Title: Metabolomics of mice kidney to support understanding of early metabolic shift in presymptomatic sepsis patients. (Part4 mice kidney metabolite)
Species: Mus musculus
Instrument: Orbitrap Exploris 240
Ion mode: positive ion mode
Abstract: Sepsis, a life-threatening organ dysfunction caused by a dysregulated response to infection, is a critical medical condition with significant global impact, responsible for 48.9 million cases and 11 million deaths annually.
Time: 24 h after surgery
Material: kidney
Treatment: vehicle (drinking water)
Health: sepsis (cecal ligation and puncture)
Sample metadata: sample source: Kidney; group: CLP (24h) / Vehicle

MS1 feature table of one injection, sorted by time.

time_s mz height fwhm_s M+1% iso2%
382 503.324 5.7e5 3 - -
382 366.724 5.5e5 3 - -
382 583.835 5.4e5 3 79 -
382 643.681 5.4e5 3 104 -
382 423.222 5.3e5 3 - -
382 627.590 4.9e5 3 - -
382 435.264 4.6e5 3 - -
382 472.264 3.7e5 3 - -
382 529.262 3.2e5 3 - -
382 396.213 3.0e5 3 - -
382 252.166 2.8e5 3 - -
382 430.303 2.4e5 3 - -
383 424.231 1.8e6 3 44 -
383 261.127 1.7e6 3 - -
383 424.482 1.6e6 3 - -
383 387.224 1.5e6 3 - -
383 507.267 1.4e6 3 46 -
383 657.430 1.3e6 5 - -
383 272.186 1.3e6 3 - -
383 329.150 1.3e6 3 - -
383 617.389 1.2e6 3 - -
383 483.293 1.1e6 3 - -
383 373.245 1.0e6 3 - -
383 409.206 1.0e6 3 - -
383 617.638 9.1e5 3 - -
383 333.156 8.8e5 3 - -
383 287.137 8.4e5 3 - -
383 375.224 6.9e5 3 - -
383 572.633 5.9e5 3 100 -
383 319.140 5.9e5 3 - -
383 617.137 5.8e5 3 - -
383 583.278 5.2e5 3 - -
383 262.119 4.9e5 2 - -
383 822.848 4.8e5 3 76 -
383 395.227 4.8e5 3 61 -
383 783.435 4.6e5 3 - -
383 389.559 4.5e5 3 77 -
383 261.144 4.2e5 3 - -
383 253.164 4.0e5 4 - -
383 692.040 3.6e5 3 - -
